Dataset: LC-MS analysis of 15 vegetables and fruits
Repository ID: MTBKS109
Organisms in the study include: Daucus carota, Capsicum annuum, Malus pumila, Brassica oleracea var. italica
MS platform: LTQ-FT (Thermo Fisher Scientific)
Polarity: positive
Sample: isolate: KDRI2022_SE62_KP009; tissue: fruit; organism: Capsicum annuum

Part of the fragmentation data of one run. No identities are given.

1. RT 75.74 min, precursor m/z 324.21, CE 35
peak_mz = 212.03 268.08
relative abundance = 3 100

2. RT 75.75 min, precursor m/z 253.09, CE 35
peak_mz = 130.03 150.90 151.90 172.00 176.01 188.00 190.13 206.05 207.95 210.11 217.99 226.01 236.07 239.09
relative abundance = 4 27 23 4 8 8 6 64 7 4 27 7 100 7

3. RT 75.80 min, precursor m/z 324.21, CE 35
peak_mz = 212.07 268.12
relative abundance = 3 100

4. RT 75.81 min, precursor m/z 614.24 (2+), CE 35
peak_mz = 176.88 359.29 397.26 434.29 455.22 462.60 468.28 521.30 523.09 567.67 568.57 578.25 595.57 596.36
relative abundance = 38 28 41 29 34 29 63 27 31 62 43 76 83 100

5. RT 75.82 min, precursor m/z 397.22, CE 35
peak_mz = 179.08 237.21 243.07 267.00 268.73 303.32 309.26 351.17 361.19 369.32 378.36 379.33 388.07 397.33
relative abundance = 3 4 4 4 9 6 6 3 7 4 7 100 4 4

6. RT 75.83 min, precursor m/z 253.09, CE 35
peak_mz = 128.71 146.03 150.93 152.03 163.99 176.00 180.06 206.01 218.08 224.00 226.12 235.97 239.03 253.27
relative abundance = 3 6 36 35 4 7 4 66 27 3 6 100 8 4

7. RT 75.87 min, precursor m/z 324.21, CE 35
peak_mz = 212.08 268.14
relative abundance = 3 100

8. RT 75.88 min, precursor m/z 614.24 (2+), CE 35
peak_mz = 306.31 452.66 485.31 485.98 518.58 526.35 545.19 554.71 557.89 567.92 579.14 591.09 596.23 597.20
relative abundance = 33 51 29 27 22 27 54 24 25 23 23 26 78 100

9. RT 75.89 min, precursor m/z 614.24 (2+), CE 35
peak_mz = 219.65 259.40 341.11 438.22 454.23 487.24 496.23 498.10 531.08 556.69 582.36 595.62 596.41 597.17
relative abundance = 23 18 17 30 18 21 19 18 22 18 21 86 100 48

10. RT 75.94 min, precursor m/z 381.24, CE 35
peak_mz = 290.54 293.08 308.31 322.94 363.23 364.30
relative abundance = 3 3 8 2 100 4

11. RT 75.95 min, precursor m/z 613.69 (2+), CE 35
peak_mz = 308.78 349.68 414.69 415.45 440.18 456.05 481.94 540.09 547.67 554.83 572.79 595.32 596.37 597.31
relative abundance = 31 31 43 48 34 26 32 31 40 26 36 41 100 28

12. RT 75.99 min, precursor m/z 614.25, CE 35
peak_mz = 309.71 314.81 415.17 435.25 484.33 485.43 518.79 532.39 569.50 578.40 595.29 596.55 597.42 605.59
relative abundance = 46 33 51 39 34 61 43 37 38 100 97 89 36 89

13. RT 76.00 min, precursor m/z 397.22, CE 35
peak_mz = 207.14 249.30 254.96 262.96 265.98 271.16 281.06 299.20 303.31 306.60 337.21 378.56 379.30 382.57
relative abundance = 3 4 6 4 3 5 3 4 4 5 5 18 100 4

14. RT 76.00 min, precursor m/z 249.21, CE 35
peak_mz = 94.86 96.92 100.92 114.89 116.91 120.80 149.13 172.97 175.01 193.15 203.06 212.71 221.00 231.08
relative abundance = 3 2 9 29 9 3 2 100 6 3 4 3 3 17

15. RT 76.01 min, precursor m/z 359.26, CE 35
peak_mz = 221.02 251.19 260.98 265.38 271.15 278.37 298.30 299.38 313.33 314.26 323.30 341.20 342.18 350.21
relative abundance = 3 9 4 5 6 30 7 3 4 3 4 100 3 5

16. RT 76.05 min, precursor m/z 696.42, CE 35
peak_mz = 263.42 308.67 311.37 430.31 439.78 499.43 605.77 642.80 660.27 661.31 665.31 678.15 679.17 681.00
relative abundance = 19 20 21 19 26 19 100 25 49 42 20 91 51 21

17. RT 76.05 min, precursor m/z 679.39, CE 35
peak_mz = 210.79 335.24 371.16 425.96 437.31 451.24 551.96 616.23 626.74 630.53 637.51 661.32 662.10 670.03
relative abundance = 34 43 48 74 39 40 59 62 34 58 49 100 78 58

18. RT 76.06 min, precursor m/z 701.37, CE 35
peak_mz = 365.23 421.14 539.37 540.43
relative abundance = 10 2 100 22

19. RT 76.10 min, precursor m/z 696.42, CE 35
peak_mz = 337.25 354.76 370.73 480.53 499.23 516.77 592.22 618.53 622.32 650.88 661.18 665.03 678.48 679.28
relative abundance = 38 47 12 13 100 24 19 22 17 16 69 12 76 27

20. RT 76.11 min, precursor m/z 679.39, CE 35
peak_mz = 309.06 341.21 353.01 469.36 471.51 541.24 561.51 589.62 604.03 617.43 633.32 635.07 653.16 661.67
relative abundance = 53 23 21 26 47 26 29 33 23 36 69 100 28 52

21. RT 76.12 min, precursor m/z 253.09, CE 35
peak_mz = 122.01 130.07 145.89 150.86 151.93 176.12 206.00 208.08 209.99 218.13 226.06 236.06 239.14 252.99
relative abundance = 4 4 10 39 36 5 49 7 4 26 12 100 10 10

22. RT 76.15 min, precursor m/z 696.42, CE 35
peak_mz = 211.14 293.00 337.11 355.11 462.44 499.30 554.42 555.23 651.78 661.47 664.34 678.04 678.84 679.49
relative abundance = 11 11 16 45 17 55 17 16 13 44 26 100 41 29

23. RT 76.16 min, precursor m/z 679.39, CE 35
peak_mz = 309.43 337.44 485.42 487.46 499.32 531.41 535.44 597.49 622.33 631.31 637.92 661.02 661.71 671.01
relative abundance = 30 25 23 32 46 20 18 30 31 21 44 100 55 37

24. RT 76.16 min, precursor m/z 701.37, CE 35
peak_mz = 365.14 421.22 539.35 540.45
relative abundance = 5 3 100 15

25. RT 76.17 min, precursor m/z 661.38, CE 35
peak_mz = 263.32 305.30 335.20 337.27 343.27 353.34 371.45 379.56 389.46 427.37 445.39 463.39 481.30 643.53
relative abundance = 10 15 12 61 11 25 18 12 13 23 79 48 100 22

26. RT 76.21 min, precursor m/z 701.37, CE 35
peak_mz = 347.22 365.12 421.26 539.35 540.38
relative abundance = 2 7 3 100 16

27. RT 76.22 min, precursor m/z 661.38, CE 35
peak_mz = 329.25 337.33 343.32 353.24 371.26 389.38 421.35 427.22 445.35 463.34 481.28 499.30 642.40 643.29
relative abundance = 13 44 13 28 34 19 18 13 77 59 100 24 12 18

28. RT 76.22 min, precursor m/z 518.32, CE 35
peak_mz = 183.98 500.34
relative abundance = 100 58

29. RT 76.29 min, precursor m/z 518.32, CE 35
peak_mz = 183.99 500.31
relative abundance = 100 59

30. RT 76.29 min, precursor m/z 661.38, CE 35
peak_mz = 263.17 335.31 337.30 353.43 371.38 389.14 421.43 427.12 445.34 463.43 481.34 499.30 642.46 643.43
relative abundance = 10 12 57 16 26 19 11 13 84 49 100 11 12 9
